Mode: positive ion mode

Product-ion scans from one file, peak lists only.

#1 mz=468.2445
73.0469 : 50%; 75.0262 : 49%; 80.0496 : 35%; 91.0576 : 11%;
103.0576 : 34%; 131.0763 : 100%; 132.0784 : 7%; 144.0841 : 11%;
170.0999 : 22%; 198.0945 : 13%; 288.1449 : 27%; 362.1642 : 28%;
363.1653 : 7%; 452.2141 : 11%

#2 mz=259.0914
100.0208 : 57%; 100.0571 : 3%; 101.0214 : 4%; 102.0181 : 4%;
116.0524 : 18%; 147.0643 : 3%; 171.0218 : 3%; 187.0525 : 6%;
188.0909 : 3%; 215.0657 : 12%; 243.0602 : 47%; 244.0607 : 9%;
245.0586 : 4%; 259.0914 : 100%

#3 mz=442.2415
174.1121 : 100%; 175.1134 : 14%; 176.1094 : 6%; 426.2114 : 21%;
427.2126 : 8%

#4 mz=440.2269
89.0416 : 31%; 93.0695 : 22%; 101.0416 : 31%; 109.1000 : 24%;
116.0886 : 100%; 133.0493 : 33%; 134.0458 : 78%; 148.0648 : 21%;
162.0042 : 20%; 176.0542 : 20%; 178.0341 : 20%; 253.1072 : 22%;
265.1057 : 28%; 267.1209 : 22%

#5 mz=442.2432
86.0417 : 13%; 102.0728 : 47%; 104.0161 : 12%; 133.0502 : 12%;
134.0444 : 15%; 146.0805 : 36%; 147.0648 : 17%; 176.1087 : 24%;
179.0517 : 15%; 338.1399 : 14%; 426.2105 : 100%; 427.2125 : 78%;
428.2091 : 42%; 442.2432 : 26%

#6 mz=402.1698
103.0570 : 34%; 105.0537 : 11%; 128.0531 : 17%; 129.0724 : 100%;
132.0594 : 13%; 148.0658 : 27%; 171.0827 : 10%; 172.0939 : 10%;
185.0733 : 12%; 203.0908 : 10%; 219.1041 : 10%; 243.0853 : 22%;
245.1006 : 16%; 245.1456 : 34%

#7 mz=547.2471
103.0570 : 36%; 116.0282 : 19%; 117.0361 : 23%; 129.0724 : 23%;
147.0649 : 52%; 169.0669 : 24%; 183.0575 : 20%; 199.0887 : 52%;
217.1063 : 33%; 238.0755 : 19%; 255.0963 : 15%; 259.1168 : 100%;
260.1181 : 17%; 531.2169 : 38%

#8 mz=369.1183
85.0102 : 100%; 91.0024 : 43%; 97.1003 : 24%; 109.1003 : 26%;
119.0851 : 21%; 129.0729 : 26%; 143.0866 : 20%; 146.0808 : 23%;
147.0648 : 63%; 174.1121 : 69%; 175.0610 : 40%; 188.1272 : 42%;
206.0825 : 32%; 220.0993 : 27%

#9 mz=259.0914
69.9740 : 7%; 71.9896 : 7%; 73.0465 : 74%; 75.0259 : 12%;
100.0208 : 57%; 101.0214 : 4%; 102.0181 : 4%; 116.0524 : 18%;
187.0525 : 6%; 215.0657 : 12%; 243.0602 : 47%; 244.0607 : 9%;
245.0586 : 4%; 259.0914 : 100%

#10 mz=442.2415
73.0465 : 22%; 174.1121 : 100%; 175.1134 : 14%; 176.1094 : 6%;
426.2114 : 21%; 427.2126 : 8%

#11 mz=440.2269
56.0617 : 15%; 57.0696 : 100%; 58.0227 : 8%; 58.0730 : 6%;
59.0489 : 6%; 61.0102 : 33%; 81.0697 : 6%; 89.0416 : 6%;
101.0416 : 6%; 109.1000 : 5%; 116.0886 : 20%; 133.0493 : 7%;
134.0458 : 16%; 265.1057 : 6%

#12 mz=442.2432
56.0617 : 10%; 57.0695 : 19%; 59.0308 : 27%; 61.0101 : 18%;
73.0465 : 100%; 74.0451 : 14%; 75.0259 : 24%; 102.0728 : 24%;
146.0805 : 18%; 176.1087 : 12%; 426.2105 : 51%; 427.2125 : 40%;
428.2091 : 22%; 442.2432 : 13%

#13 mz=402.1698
53.0256 : 38%; 54.0461 : 14%; 69.0698 : 27%; 74.0477 : 72%;
81.0693 : 18%; 82.0648 : 13%; 103.0570 : 34%; 128.0531 : 17%;
129.0724 : 100%; 132.0594 : 13%; 148.0658 : 27%; 243.0853 : 22%;
245.1006 : 16%; 245.1456 : 34%

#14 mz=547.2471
73.0465 : 100%; 75.0258 : 24%; 103.0570 : 18%; 116.0282 : 10%;
117.0361 : 12%; 129.0724 : 12%; 147.0649 : 26%; 169.0669 : 12%;
183.0575 : 10%; 199.0887 : 26%; 217.1063 : 17%; 238.0755 : 10%;
259.1168 : 51%; 531.2169 : 20%

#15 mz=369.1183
55.0541 : 31%; 57.0697 : 30%; 59.0487 : 12%; 61.0101 : 16%;
73.0464 : 100%; 75.0259 : 49%; 83.0850 : 13%; 85.0102 : 33%;
91.0024 : 14%; 147.0648 : 21%; 174.1121 : 23%; 175.0610 : 13%;
188.1272 : 14%; 206.0825 : 11%

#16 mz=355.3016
85.1016 : 17%; 95.0852 : 6%; 98.0726 : 10%; 117.0368 : 98%;
118.0379 : 10%; 129.0362 : 37%; 131.0527 : 7%; 145.0677 : 13%;
265.2524 : 12%; 267.2670 : 18%; 341.2857 : 89%; 342.2885 : 27%;
343.2875 : 7%; 355.3016 : 100%

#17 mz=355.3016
57.0700 : 32%; 67.0544 : 20%; 69.0698 : 28%; 73.0468 : 69%;
75.0265 : 54%; 83.0482 : 47%; 83.0856 : 22%; 85.1016 : 17%;
117.0368 : 98%; 129.0362 : 37%; 267.2670 : 18%; 341.2857 : 89%;
342.2885 : 27%; 355.3016 : 100%

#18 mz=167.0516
89.0380 : 19%; 89.0710 : 28%; 91.0532 : 23%; 92.0595 : 18%;
93.0694 : 40%; 95.0847 : 100%; 96.9886 : 16%; 109.1002 : 53%;
112.1125 : 18%; 121.1018 : 51%; 124.1207 : 27%; 132.0793 : 18%;
151.0193 : 32%; 167.0516 : 70%

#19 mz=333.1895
107.0850 : 4%; 117.0359 : 7%; 125.0954 : 5%; 129.0360 : 6%;
135.0798 : 6%; 151.0746 : 4%; 153.0902 : 20%; 201.1292 : 5%;
243.1398 : 100%; 244.1422 : 13%; 317.1584 : 55%; 318.1602 : 11%;
333.1895 : 6%

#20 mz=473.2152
93.0697 : 29%; 97.1009 : 24%; 107.0847 : 32%; 111.0424 : 68%;
113.0591 : 25%; 129.0359 : 23%; 157.0670 : 41%; 169.0659 : 34%;
172.0897 : 53%; 183.0804 : 23%; 185.0621 : 100%; 273.1316 : 22%;
283.1343 : 26%; 383.1686 : 23%

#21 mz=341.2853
95.0850 : 15%; 97.1007 : 16%; 109.1007 : 9%; 111.1161 : 8%;
117.0360 : 31%; 129.0359 : 24%; 231.2090 : 8%; 233.2248 : 8%;
249.2196 : 16%; 251.2356 : 25%; 325.2541 : 69%; 326.2569 : 15%;
339.2697 : 28%; 341.2853 : 100%

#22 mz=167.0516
50.0145 : 6%; 73.0466 : 100%; 73.0644 : 12%; 77.0211 : 6%;
82.0652 : 5%; 89.0710 : 6%; 91.0532 : 5%; 93.0694 : 8%;
95.0847 : 20%; 109.1002 : 11%; 121.1018 : 10%; 124.1207 : 5%;
151.0193 : 7%; 167.0516 : 14%

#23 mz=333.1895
73.0464 : 28%; 75.0257 : 22%; 107.0850 : 4%; 117.0359 : 7%;
125.0954 : 5%; 129.0360 : 6%; 135.0798 : 6%; 153.0902 : 20%;
201.1292 : 5%; 243.1398 : 100%; 244.1422 : 13%; 317.1584 : 55%;
318.1602 : 11%; 333.1895 : 6%

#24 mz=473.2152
57.0696 : 43%; 73.0464 : 87%; 75.0255 : 100%; 79.0538 : 11%;
81.0946 : 21%; 83.0500 : 12%; 93.0697 : 13%; 107.0847 : 14%;
111.0424 : 30%; 157.0670 : 19%; 169.0659 : 15%; 172.0897 : 24%;
185.0621 : 45%; 283.1343 : 12%

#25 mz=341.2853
55.0540 : 18%; 69.0696 : 18%; 73.0464 : 47%; 75.0257 : 39%;
83.0851 : 17%; 95.0850 : 15%; 97.1007 : 16%; 117.0360 : 31%;
129.0359 : 24%; 249.2196 : 16%; 251.2356 : 25%; 325.2541 : 69%;
339.2697 : 28%; 341.2853 : 100%

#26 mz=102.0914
85.1011 : 17%; 86.0598 : 20%; 87.0436 : 17%; 87.0995 : 15%;
94.0113 : 13%; 95.0852 : 37%; 96.0054 : 95%; 97.1007 : 35%;
98.0957 : 18%; 99.0543 : 26%; 99.0908 : 25%; 100.0754 : 20%;
100.1118 : 63%; 102.0914 : 100%

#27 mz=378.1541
89.0414 : 56%; 91.0569 : 39%; 103.0205 : 10%; 105.0721 : 14%;
147.0649 : 100%; 148.0656 : 14%; 149.0619 : 12%; 156.0826 : 11%;
163.0968 : 10%; 175.0773 : 9%; 184.0778 : 9%; 212.0727 : 12%;
233.1013 : 18%; 304.1372 : 11%

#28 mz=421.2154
89.0411 : 100%; 91.0570 : 24%; 100.0209 : 19%; 105.0727 : 25%;
112.0388 : 25%; 116.0519 : 29%; 117.0365 : 25%; 117.0718 : 40%;
147.0647 : 41%; 156.0833 : 23%; 161.0619 : 50%; 186.0564 : 35%;
202.0877 : 33%; 363.1373 : 23%

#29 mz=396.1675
99.0370 : 5%; 380.1373 : 100%; 381.1389 : 24%; 382.1363 : 9%;
396.1675 : 50%

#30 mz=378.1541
55.0540 : 28%; 56.0616 : 8%; 57.0697 : 26%; 59.0314 : 9%;
69.0694 : 10%; 73.0466 : 69%; 75.0258 : 100%; 89.0414 : 31%;
91.0569 : 22%; 105.0721 : 8%; 147.0649 : 55%; 148.0656 : 8%;
149.0619 : 6%; 233.1013 : 10%
